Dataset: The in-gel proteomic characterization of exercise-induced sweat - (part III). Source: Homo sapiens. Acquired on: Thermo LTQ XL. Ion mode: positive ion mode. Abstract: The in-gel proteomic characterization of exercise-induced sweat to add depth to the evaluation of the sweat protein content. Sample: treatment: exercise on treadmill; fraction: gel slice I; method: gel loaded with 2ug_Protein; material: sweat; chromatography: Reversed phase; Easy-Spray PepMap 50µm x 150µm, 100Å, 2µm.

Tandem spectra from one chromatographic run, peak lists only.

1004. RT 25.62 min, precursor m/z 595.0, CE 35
{"peaks": [[200.1, 3], [232.0, 15], [234.1, 3], [265.0, 12], [266.0, 67], [276.0, 2], [308.1, 1], [320.1, 2], [334.0, 1], [352.1, 41], [355.1, 1], [384.1, 4], [384.9, 2], [386.1, 14], [418.1, 100], [419.2, 3], [443.1, 5], [460.1, 1], [472.1, 15], [475.1, 38], [481.2, 1], [488.2, 8], [513.2, 2], [536.2, 2], [559.0, 1], [561.1, 4], [576.0, 2], [577.3, 11], [578.1, 34]]}

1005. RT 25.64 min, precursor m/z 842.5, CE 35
{"peaks": [[254.1, 5], [255.2, 12], [272.2, 16], [282.1, 5], [306.2, 4], [320.3, 4], [323.2, 3], [325.3, 3], [337.3, 3], [351.3, 3], [353.2, 7], [365.2, 4], [368.3, 6], [385.4, 6], [419.1, 3], [422.3, 5], [436.2, 36], [440.2, 4], [454.4, 19], [472.4, 10], [482.4, 5], [507.5, 3], [508.3, 5], [513.4, 4], [535.2, 23], [553.3, 20], [571.5, 11], [672.5, 5], [780.6, 8], [798.6, 62], [800.7, 4], [806.6, 6], [807.6, 6], [812.8, 14], [824.6, 100], [825.6, 14]]}

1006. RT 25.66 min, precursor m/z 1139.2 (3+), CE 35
{"peaks": [[513.4, 51], [514.5, 9], [647.4, 5], [716.3, 3], [728.8, 4], [787.4, 6], [805.4, 11], [806.4, 5], [814.6, 6], [999.7, 4], [1040.9, 13], [1046.9, 92], [1100.1, 11], [1100.8, 7], [1229.4, 3], [1257.9, 7], [1297.5, 5], [1298.4, 4], [1305.2, 6], [1306.5, 100], [1307.3, 25], [1313.2, 12], [1313.9, 20], [1341.8, 18], [1342.8, 6], [1385.4, 20], [1386.1, 13], [1420.8, 9], [1421.5, 13], [1443.5, 7], [1444.4, 3], [1452.7, 63], [1456.2, 8], [1457.0, 5], [1569.7, 4], [1622.1, 3]]}

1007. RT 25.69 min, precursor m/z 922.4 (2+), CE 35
{"peaks": [[325.3, 8], [442.1, 6], [511.3, 10], [513.3, 7], [529.3, 13], [658.5, 21], [659.1, 11], [701.9, 18], [702.7, 14], [732.4, 82], [733.5, 15], [786.4, 6], [808.6, 21], [852.7, 16], [853.7, 20], [860.4, 9], [890.7, 8], [904.0, 7], [904.7, 30], [905.4, 18], [960.6, 6], [961.6, 11], [962.5, 7], [1013.6, 6], [1058.6, 33], [1059.6, 14], [1061.3, 6], [1077.6, 7], [1094.7, 7], [1095.6, 9], [1112.7, 33], [1136.3, 7], [1315.7, 100], [1316.9, 45], [1402.8, 52], [1403.8, 25]]}

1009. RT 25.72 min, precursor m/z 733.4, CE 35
{"peaks": [[209.2, 1], [226.2, 11], [234.2, 5], [244.2, 49], [245.2, 26], [262.1, 50], [318.1, 4], [339.3, 1], [342.2, 11], [343.2, 2], [357.3, 18], [359.2, 22], [360.3, 7], [377.1, 100], [427.3, 1], [444.2, 1], [445.2, 3], [455.3, 2], [461.6, 1], [462.3, 16], [472.3, 12], [473.2, 4], [474.3, 2], [490.2, 29], [559.3, 1], [570.5, 1], [587.5, 2], [619.4, 4], [635.0, 3], [681.2, 2], [687.9, 1], [688.6, 4], [689.6, 1], [698.4, 8], [715.6, 15], [716.4, 63]]}

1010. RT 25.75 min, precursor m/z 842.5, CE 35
{"peaks": [[254.2, 5], [255.2, 11], [272.3, 14], [282.0, 7], [306.3, 4], [320.2, 5], [323.2, 4], [337.1, 5], [353.2, 6], [365.2, 3], [368.2, 5], [371.2, 4], [385.3, 5], [419.3, 4], [422.2, 6], [436.2, 40], [440.4, 6], [454.3, 16], [472.3, 12], [482.4, 7], [508.3, 6], [513.5, 4], [535.5, 24], [553.4, 17], [571.4, 14], [654.5, 4], [672.5, 5], [772.3, 4], [780.5, 8], [798.6, 65], [800.6, 5], [806.6, 6], [807.6, 5], [812.6, 15], [824.6, 100], [825.7, 19]]}

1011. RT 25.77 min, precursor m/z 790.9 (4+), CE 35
{"peaks": [[298.2, 7], [438.2, 8], [509.1, 7], [513.5, 59], [514.5, 13], [527.3, 5], [735.1, 6], [741.6, 9], [773.6, 5], [873.1, 8], [873.8, 5], [874.4, 19], [879.1, 100], [879.8, 44], [883.7, 29], [884.4, 25], [902.8, 17], [903.5, 8], [932.0, 25], [955.1, 6], [955.9, 14], [973.3, 7], [974.5, 7], [978.9, 10], [979.5, 28], [1055.0, 5], [1061.9, 29], [1062.8, 14], [1097.4, 6], [1111.9, 6], [1112.8, 5], [1140.9, 9], [1211.6, 5], [1212.3, 8], [1213.0, 5], [1318.1, 5]]}

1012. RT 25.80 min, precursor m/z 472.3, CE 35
{"peaks": [[140.0, 8], [157.2, 2], [158.1, 11], [173.1, 2], [175.1, 20], [194.2, 2], [195.2, 2], [210.3, 3], [212.1, 14], [213.1, 2], [226.2, 8], [230.3, 4], [244.2, 34], [254.3, 14], [255.1, 100], [272.2, 40], [280.2, 6], [294.9, 3], [324.2, 2], [357.4, 10], [367.4, 2], [381.2, 2], [385.3, 2], [393.4, 3], [425.6, 2], [426.3, 2], [427.5, 2], [430.4, 2], [436.4, 5], [437.4, 5], [442.4, 21], [453.3, 3], [454.3, 29], [455.3, 22], [456.2, 2], [462.8, 3]]}

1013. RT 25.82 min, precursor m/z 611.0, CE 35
{"peaks": [[250.1, 9], [260.3, 10], [261.3, 6], [266.3, 7], [322.1, 11], [323.1, 5], [350.2, 6], [351.1, 15], [383.1, 6], [400.1, 5], [401.1, 15], [402.1, 23], [424.1, 6], [432.9, 6], [435.2, 6], [442.1, 13], [454.2, 7], [459.2, 28], [495.5, 7], [496.9, 24], [502.2, 6], [503.1, 7], [504.2, 55], [511.4, 5], [552.4, 7], [565.1, 5], [574.4, 13], [575.3, 9], [576.3, 11], [577.2, 10], [580.2, 9], [590.2, 15], [592.0, 37], [593.2, 81], [594.1, 100], [601.3, 13]]}

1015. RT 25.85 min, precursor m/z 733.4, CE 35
{"peaks": [[226.1, 12], [234.2, 5], [244.2, 46], [245.2, 27], [262.1, 51], [318.2, 4], [339.3, 2], [341.6, 2], [342.2, 9], [343.2, 2], [357.3, 19], [359.2, 22], [360.2, 8], [377.2, 100], [386.3, 1], [444.2, 1], [445.3, 3], [455.3, 2], [462.2, 16], [472.3, 13], [473.2, 5], [474.3, 2], [488.1, 1], [489.6, 3], [490.3, 26], [559.5, 1], [587.4, 3], [619.5, 3], [635.1, 3], [681.6, 1], [688.4, 4], [689.5, 1], [698.5, 7], [714.9, 4], [715.8, 18], [716.5, 59]]}

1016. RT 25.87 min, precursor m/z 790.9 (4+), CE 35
{"peaks": [[298.1, 7], [438.3, 6], [509.3, 6], [513.4, 61], [514.4, 14], [527.3, 5], [735.1, 6], [742.3, 8], [772.4, 5], [773.3, 5], [774.4, 4], [814.6, 4], [844.1, 4], [873.9, 12], [874.8, 6], [877.7, 7], [878.9, 30], [879.6, 100], [883.8, 36], [884.4, 15], [885.5, 4], [903.0, 17], [903.7, 6], [932.0, 25], [955.7, 14], [974.3, 5], [979.4, 33], [980.2, 7], [1053.0, 4], [1061.9, 31], [1062.9, 14], [1112.0, 6], [1141.1, 8], [1142.0, 4], [1212.5, 11], [1319.2, 5]]}

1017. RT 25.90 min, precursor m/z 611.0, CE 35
{"peaks": [[261.2, 8], [265.9, 6], [272.6, 6], [322.1, 7], [323.4, 9], [350.0, 8], [351.2, 14], [366.2, 8], [383.2, 7], [384.2, 9], [400.6, 11], [401.7, 8], [402.3, 8], [424.1, 7], [442.0, 9], [459.0, 20], [461.2, 15], [464.3, 14], [495.5, 9], [497.1, 14], [504.2, 52], [511.3, 6], [518.1, 10], [535.0, 11], [538.9, 5], [564.4, 6], [567.5, 6], [575.6, 13], [576.8, 14], [582.2, 10], [590.2, 33], [592.2, 52], [593.0, 57], [594.1, 100], [601.2, 13], [602.0, 12]]}

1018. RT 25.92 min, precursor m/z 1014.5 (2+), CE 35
{"peaks": [[455.2, 1], [473.4, 2], [537.3, 3], [539.5, 2], [556.4, 15], [557.5, 16], [652.4, 2], [663.3, 2], [766.1, 4], [815.3, 3], [884.5, 2], [943.7, 2], [945.7, 2], [961.0, 8], [961.7, 8], [974.0, 20], [974.7, 8], [979.6, 2], [980.6, 2], [982.6, 10], [983.4, 6], [984.4, 11], [990.8, 2], [993.3, 100], [994.4, 3], [996.8, 8], [997.8, 8], [1072.7, 2], [1084.0, 1], [1201.7, 2], [1330.7, 2], [1448.7, 2], [1474.8, 1], [1491.7, 1], [1530.8, 7], [1531.8, 4]]}

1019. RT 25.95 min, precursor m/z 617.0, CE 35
{"peaks": [[256.2, 3], [316.0, 4], [360.1, 3], [374.2, 3], [390.0, 6], [405.0, 9], [406.0, 16], [407.0, 10], [408.0, 21], [422.0, 8], [423.0, 5], [436.1, 4], [438.2, 3], [439.0, 7], [440.1, 42], [441.2, 4], [442.6, 6], [465.3, 3], [480.1, 3], [485.2, 4], [491.1, 4], [502.0, 8], [507.9, 16], [510.3, 6], [512.0, 3], [543.6, 3], [557.2, 4], [581.2, 6], [582.1, 9], [582.8, 4], [597.2, 3], [598.6, 24], [599.4, 56], [600.2, 100], [601.3, 5], [607.7, 16]]}

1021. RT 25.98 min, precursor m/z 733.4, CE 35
{"peaks": [[226.2, 11], [234.1, 6], [244.2, 53], [245.2, 27], [262.1, 56], [263.2, 1], [318.1, 4], [339.3, 2], [342.2, 12], [343.2, 3], [357.3, 19], [358.6, 3], [359.3, 22], [360.2, 9], [376.6, 9], [377.2, 100], [427.4, 1], [444.4, 2], [445.3, 3], [462.1, 20], [472.3, 13], [473.2, 6], [474.4, 2], [490.2, 30], [559.2, 2], [587.5, 4], [619.4, 4], [635.1, 3], [681.5, 2], [688.5, 5], [689.5, 2], [697.6, 2], [698.5, 8], [714.9, 3], [715.7, 20], [716.6, 64]]}

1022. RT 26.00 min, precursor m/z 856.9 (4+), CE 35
{"peaks": [[513.4, 12], [514.4, 2], [576.3, 2], [647.4, 4], [734.3, 2], [737.1, 2], [783.4, 9], [787.2, 10], [787.9, 100], [788.9, 4], [794.0, 2], [805.4, 7], [806.6, 2], [816.7, 1], [838.8, 1], [842.2, 1], [874.6, 21], [878.6, 2], [879.4, 8], [897.8, 4], [898.5, 10], [921.4, 1], [927.2, 22], [951.1, 17], [971.2, 1], [971.9, 5], [974.6, 11], [1017.9, 2], [1050.1, 16], [1054.6, 3], [1055.3, 4], [1090.8, 2], [1133.7, 2], [1134.4, 2], [1169.5, 2], [1318.0, 1]]}

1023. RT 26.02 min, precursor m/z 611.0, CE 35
{"peaks": [[250.1, 8], [260.2, 6], [323.1, 10], [324.0, 5], [350.2, 10], [351.2, 11], [383.1, 6], [399.5, 5], [400.1, 9], [401.3, 6], [402.0, 16], [433.1, 8], [442.0, 13], [459.1, 32], [461.0, 11], [464.3, 16], [497.3, 17], [500.7, 5], [504.3, 50], [517.9, 8], [519.9, 5], [536.2, 5], [565.2, 9], [565.9, 10], [567.1, 5], [574.3, 6], [575.2, 8], [576.2, 8], [576.9, 6], [586.5, 6], [590.0, 30], [592.3, 56], [593.3, 82], [594.1, 100], [595.8, 7], [601.4, 21]]}

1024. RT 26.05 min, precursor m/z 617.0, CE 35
{"peaks": [[255.9, 4], [316.1, 4], [337.7, 4], [348.2, 3], [389.9, 9], [404.0, 3], [405.1, 8], [406.2, 7], [407.4, 10], [408.2, 17], [421.3, 3], [422.0, 7], [422.9, 10], [439.3, 14], [440.0, 41], [443.3, 4], [447.9, 5], [453.5, 3], [483.3, 3], [489.5, 4], [501.7, 6], [508.1, 10], [511.4, 6], [515.0, 3], [518.4, 3], [525.2, 6], [526.0, 4], [573.3, 5], [580.4, 6], [581.4, 3], [582.2, 10], [590.3, 3], [598.5, 41], [599.4, 59], [600.2, 100], [607.7, 15]]}

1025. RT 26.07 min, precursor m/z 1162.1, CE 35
{"peaks": [[513.5, 35], [699.9, 13], [868.5, 18], [874.8, 20], [919.7, 13], [946.7, 15], [959.6, 14], [976.3, 23], [1016.9, 19], [1032.8, 35], [1043.1, 36], [1048.3, 15], [1054.1, 16], [1055.4, 17], [1057.4, 20], [1058.1, 28], [1062.8, 29], [1068.6, 40], [1069.7, 22], [1079.7, 16], [1089.3, 100], [1099.6, 19], [1101.7, 16], [1103.2, 16], [1108.8, 44], [1117.7, 16], [1118.6, 52], [1121.7, 14], [1124.9, 19], [1125.7, 14], [1126.8, 32], [1128.6, 22], [1132.4, 44], [1133.3, 29], [1143.4, 73], [1144.7, 83]]}

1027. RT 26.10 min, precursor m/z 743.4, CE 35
{"peaks": [[254.3, 6], [255.3, 24], [271.7, 3], [272.4, 12], [274.3, 2], [292.2, 2], [320.2, 17], [326.2, 3], [337.1, 12], [341.3, 4], [351.4, 2], [355.3, 3], [368.3, 5], [383.2, 2], [385.3, 5], [391.3, 2], [408.4, 3], [409.3, 3], [426.4, 3], [427.4, 3], [436.2, 15], [454.3, 10], [472.4, 8], [571.6, 4], [654.4, 4], [663.5, 2], [664.5, 6], [681.5, 8], [687.5, 10], [699.5, 49], [701.5, 4], [707.6, 6], [708.5, 5], [713.5, 11], [725.6, 100], [726.6, 17]]}

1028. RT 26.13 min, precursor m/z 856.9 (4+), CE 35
{"peaks": [[513.4, 9], [514.5, 1], [576.3, 1], [647.3, 4], [734.4, 2], [737.1, 1], [783.3, 5], [787.8, 100], [789.4, 3], [794.1, 3], [805.4, 6], [806.4, 1], [807.6, 1], [839.3, 1], [842.3, 2], [873.2, 1], [874.6, 16], [878.8, 3], [879.4, 6], [898.2, 11], [926.6, 2], [927.3, 19], [950.9, 14], [971.5, 2], [972.3, 2], [974.6, 9], [1017.3, 1], [1050.1, 13], [1054.5, 2], [1055.2, 3], [1133.9, 2], [1169.4, 1]]}

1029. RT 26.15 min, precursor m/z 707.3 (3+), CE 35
{"peaks": [[223.2, 8], [251.0, 5], [364.1, 2], [472.9, 14], [511.3, 3], [551.8, 4], [558.2, 2], [579.5, 3], [580.4, 2], [618.0, 18], [618.6, 3], [624.2, 59], [663.0, 2], [671.2, 4], [674.6, 2], [678.5, 6], [679.6, 2], [686.3, 3], [687.1, 2], [688.6, 4], [689.6, 9], [690.3, 3], [695.9, 3], [697.8, 4], [755.1, 3], [796.9, 3], [805.6, 35], [847.0, 3], [847.8, 2], [870.2, 13], [879.2, 55], [903.6, 7], [926.7, 13], [935.7, 100], [944.7, 7], [1158.7, 2]]}

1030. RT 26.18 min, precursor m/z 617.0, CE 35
{"peaks": [[390.1, 3], [405.1, 6], [406.1, 10], [407.1, 3], [408.1, 15], [409.2, 4], [421.4, 3], [422.0, 7], [423.0, 7], [440.0, 27], [479.3, 3], [480.2, 3], [489.9, 3], [490.9, 4], [501.7, 5], [507.2, 4], [508.0, 6], [523.2, 3], [525.2, 3], [527.3, 5], [536.7, 2], [552.1, 3], [555.9, 3], [564.8, 5], [580.9, 6], [582.0, 9], [583.1, 3], [593.5, 6], [594.3, 4], [595.1, 4], [595.7, 3], [598.0, 15], [599.0, 58], [600.0, 100], [607.2, 4], [608.0, 6]]}

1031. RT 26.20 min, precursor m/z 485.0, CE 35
{"peaks": [[182.0, 1], [184.2, 1], [186.1, 1], [200.1, 3], [216.0, 1], [227.1, 1], [232.0, 7], [265.1, 2], [266.0, 5], [276.1, 1], [288.1, 3], [292.2, 1], [298.2, 2], [308.1, 3], [323.1, 1], [334.1, 2], [336.0, 15], [349.2, 2], [351.2, 3], [366.0, 4], [369.1, 3], [379.2, 12], [393.0, 1], [394.0, 2], [396.2, 1], [413.1, 1], [425.1, 100], [426.1, 3], [441.1, 1], [449.3, 2], [456.4, 1], [465.3, 1], [466.4, 6], [467.3, 7], [468.1, 6], [475.5, 1]]}

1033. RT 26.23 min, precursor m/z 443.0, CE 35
{"peaks": [[156.0, 7], [178.1, 3], [183.9, 1], [200.0, 38], [232.1, 10], [234.0, 4], [255.2, 1], [265.0, 31], [266.0, 100], [267.1, 2], [269.3, 1], [282.1, 1], [292.1, 2], [308.1, 3], [309.1, 2], [310.1, 3], [323.0, 16], [334.0, 4], [336.2, 13], [351.1, 2], [352.2, 2], [366.3, 3], [367.1, 3], [383.5, 2], [384.2, 2], [398.3, 1], [406.1, 1], [407.2, 4], [408.2, 2], [409.1, 1], [412.6, 2], [424.4, 12], [425.2, 22], [426.1, 62], [427.0, 2], [433.7, 3]]}

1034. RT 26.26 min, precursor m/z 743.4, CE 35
{"peaks": [[254.3, 4], [255.3, 25], [272.2, 16], [320.1, 21], [323.2, 2], [326.2, 3], [337.2, 15], [341.2, 4], [355.2, 5], [359.2, 4], [364.9, 2], [368.3, 4], [385.4, 6], [408.3, 3], [409.4, 3], [426.3, 3], [427.2, 3], [436.2, 18], [444.3, 4], [454.2, 14], [472.4, 8], [571.5, 5], [654.5, 3], [664.5, 7], [681.6, 8], [687.1, 3], [687.8, 6], [699.5, 53], [701.5, 4], [707.5, 8], [708.6, 6], [713.6, 10], [725.0, 11], [725.6, 100], [726.6, 15], [727.7, 2]]}

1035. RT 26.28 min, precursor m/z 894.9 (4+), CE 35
{"peaks": [[513.4, 11], [514.6, 2], [647.3, 3], [734.4, 2], [787.5, 4], [792.2, 5], [792.9, 3], [805.5, 8], [806.6, 2], [821.5, 7], [825.1, 5], [825.9, 100], [861.4, 2], [862.1, 10], [876.3, 2], [877.4, 2], [878.3, 2], [881.0, 2], [919.4, 2], [924.6, 4], [925.3, 54], [929.9, 7], [948.9, 14], [977.9, 23], [1001.4, 14], [1002.2, 2], [1022.6, 3], [1025.3, 9], [1100.7, 13], [1130.9, 10], [1131.7, 2], [1166.5, 2], [1181.0, 2], [1209.8, 2], [1280.8, 1], [1394.2, 2]]}

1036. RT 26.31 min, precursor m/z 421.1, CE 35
{"peaks": [[178.1, 3], [210.0, 100], [377.2, 1], [385.0, 1], [386.0, 1], [401.0, 1], [402.2, 5], [403.3, 18], [404.1, 31], [411.6, 1]]}

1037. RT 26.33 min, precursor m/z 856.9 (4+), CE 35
{"peaks": [[513.5, 10], [514.5, 1], [576.3, 2], [647.4, 4], [734.5, 2], [736.8, 1], [783.4, 5], [787.8, 100], [789.2, 2], [794.2, 3], [805.4, 6], [806.5, 2], [807.8, 1], [814.6, 1], [838.6, 2], [839.6, 2], [874.0, 2], [874.7, 18], [879.2, 7], [898.0, 9], [898.7, 4], [927.2, 19], [950.9, 16], [971.9, 4], [974.6, 9], [1017.6, 2], [1050.0, 17], [1054.6, 2], [1055.3, 4], [1133.8, 3], [1169.3, 1]]}

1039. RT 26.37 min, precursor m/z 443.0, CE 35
{"peaks": [[156.0, 5], [178.2, 3], [200.0, 37], [212.1, 2], [232.1, 9], [234.1, 5], [250.1, 2], [265.0, 29], [266.0, 100], [267.1, 2], [269.2, 2], [308.2, 4], [310.2, 3], [320.3, 2], [322.6, 3], [323.2, 13], [334.1, 6], [336.1, 13], [337.2, 2], [350.3, 3], [351.2, 2], [352.0, 3], [356.2, 2], [366.2, 2], [367.1, 3], [383.3, 2], [384.1, 3], [397.2, 2], [407.2, 4], [408.2, 3], [423.4, 2], [424.3, 13], [425.3, 32], [426.2, 57], [427.2, 2], [433.7, 4]]}

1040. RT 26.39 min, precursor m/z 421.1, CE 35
{"peaks": [[124.0, 1], [132.9, 1], [178.1, 3], [181.0, 1], [210.1, 100], [376.9, 1], [386.2, 2], [401.1, 1], [402.4, 5], [403.4, 16], [404.1, 29], [411.5, 1]]}

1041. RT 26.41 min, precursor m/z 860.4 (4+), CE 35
{"peaks": [[513.4, 11], [514.5, 2], [576.3, 2], [647.4, 4], [649.3, 2], [734.3, 2], [741.7, 2], [778.7, 2], [786.8, 7], [787.6, 3], [791.3, 100], [792.2, 5], [804.9, 2], [805.5, 5], [819.1, 3], [827.7, 3], [842.2, 2], [843.2, 4], [846.7, 2], [877.4, 1], [878.8, 10], [879.4, 13], [883.8, 7], [898.4, 2], [902.8, 11], [927.2, 3], [931.9, 20], [950.0, 2], [955.5, 15], [976.7, 4], [979.2, 9], [983.7, 2], [1037.8, 2], [1054.6, 15], [1061.9, 4], [1140.9, 2]]}

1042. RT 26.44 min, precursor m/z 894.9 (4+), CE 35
{"peaks": [[513.4, 11], [514.5, 3], [647.3, 3], [734.4, 2], [787.5, 6], [791.9, 4], [792.7, 4], [805.4, 8], [806.5, 3], [821.4, 5], [822.1, 2], [825.8, 100], [826.8, 4], [851.5, 2], [861.4, 5], [862.1, 9], [862.7, 2], [877.2, 3], [878.4, 4], [879.9, 3], [880.9, 3], [919.8, 2], [924.8, 17], [925.4, 42], [929.8, 8], [949.0, 14], [977.9, 22], [1001.7, 17], [1016.6, 2], [1022.6, 4], [1025.2, 7], [1025.9, 2], [1100.8, 14], [1130.6, 5], [1131.4, 5], [1209.9, 4]]}

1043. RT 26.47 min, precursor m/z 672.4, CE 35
{"peaks": [[212.1, 4], [255.1, 42], [270.0, 8], [272.2, 14], [288.1, 5], [338.3, 2], [355.4, 2], [368.3, 3], [383.2, 3], [385.3, 5], [424.4, 3], [425.4, 4], [454.4, 4], [455.2, 3], [462.4, 2], [472.4, 8], [556.4, 8], [557.5, 3], [571.4, 2], [593.5, 7], [594.5, 2], [610.4, 5], [611.5, 3], [619.5, 3], [626.4, 3], [628.5, 100], [634.1, 3], [636.2, 6], [637.4, 8], [638.4, 2], [642.6, 8], [652.0, 6], [653.7, 18], [654.6, 40], [655.5, 22], [662.7, 4]]}

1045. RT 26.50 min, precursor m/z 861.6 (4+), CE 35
{"peaks": [[513.4, 12], [514.4, 3], [576.3, 2], [647.4, 4], [747.1, 2], [787.1, 4], [788.1, 9], [791.6, 39], [792.5, 100], [793.7, 4], [805.4, 7], [806.4, 2], [820.9, 2], [879.6, 11], [880.8, 22], [884.3, 3], [885.4, 9], [903.2, 4], [904.4, 12], [927.5, 2], [932.3, 8], [932.9, 2], [933.6, 20], [956.0, 6], [956.8, 7], [957.5, 8], [976.8, 2], [977.9, 4], [980.3, 7], [981.1, 5], [1023.9, 2], [1055.2, 7], [1056.3, 16], [1062.7, 2], [1064.3, 5], [1143.3, 3]]}

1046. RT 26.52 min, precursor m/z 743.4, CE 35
{"peaks": [[254.1, 4], [255.1, 22], [271.6, 2], [272.3, 12], [320.2, 22], [326.3, 3], [337.1, 16], [341.1, 5], [355.1, 4], [359.3, 3], [368.3, 3], [385.3, 5], [409.4, 2], [410.3, 2], [426.3, 3], [427.4, 3], [434.2, 2], [436.3, 15], [444.4, 3], [454.3, 9], [455.3, 2], [472.4, 9], [571.5, 6], [654.5, 4], [664.5, 6], [681.5, 7], [687.6, 8], [697.6, 3], [699.5, 51], [701.5, 4], [707.5, 7], [708.6, 4], [713.5, 8], [725.5, 100], [726.5, 13], [727.7, 2]]}

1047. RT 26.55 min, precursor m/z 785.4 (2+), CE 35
{"peaks": [[291.2, 20], [381.1, 9], [390.3, 8], [407.1, 5], [425.0, 15], [461.4, 13], [468.1, 9], [478.1, 8], [496.2, 38], [538.0, 12], [573.9, 10], [609.3, 10], [614.6, 7], [622.3, 56], [648.5, 6], [650.6, 6], [661.5, 16], [663.7, 17], [671.4, 13], [672.7, 91], [758.6, 8], [763.7, 13], [766.6, 10], [767.4, 14], [768.3, 10], [776.5, 34], [853.5, 6], [904.6, 12], [909.5, 14], [943.7, 6], [952.6, 7], [961.7, 100], [962.8, 20], [1074.7, 25], [1075.8, 7], [1279.8, 5]]}

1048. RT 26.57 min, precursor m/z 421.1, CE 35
{"peaks": [[178.1, 2], [181.0, 2], [210.0, 100], [307.0, 1], [375.2, 1], [376.2, 1], [377.0, 2], [384.6, 1], [385.3, 1], [386.2, 1], [401.0, 2], [402.2, 5], [403.1, 17], [404.1, 34], [411.0, 1], [411.9, 1]]}

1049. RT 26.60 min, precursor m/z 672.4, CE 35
{"peaks": [[212.2, 2], [254.3, 2], [255.2, 37], [270.1, 9], [271.6, 2], [272.3, 10], [288.3, 2], [368.3, 3], [383.2, 4], [385.3, 8], [425.3, 3], [454.3, 2], [459.4, 2], [462.6, 2], [472.4, 5], [523.0, 2], [556.4, 7], [557.5, 5], [571.5, 4], [593.5, 8], [598.4, 2], [610.3, 4], [611.3, 3], [619.3, 5], [622.9, 2], [628.5, 100], [630.4, 2], [636.3, 7], [637.5, 8], [638.4, 3], [642.6, 8], [652.0, 4], [653.9, 14], [654.6, 31], [655.4, 20], [662.7, 4]]}

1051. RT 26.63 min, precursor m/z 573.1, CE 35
{"peaks": [[178.0, 6], [193.1, 3], [210.0, 100], [255.0, 2], [383.1, 1], [403.0, 2], [404.1, 6], [421.0, 5], [459.2, 6], [537.1, 1], [538.1, 3], [553.4, 1], [554.5, 6], [555.4, 21], [556.1, 41]]}
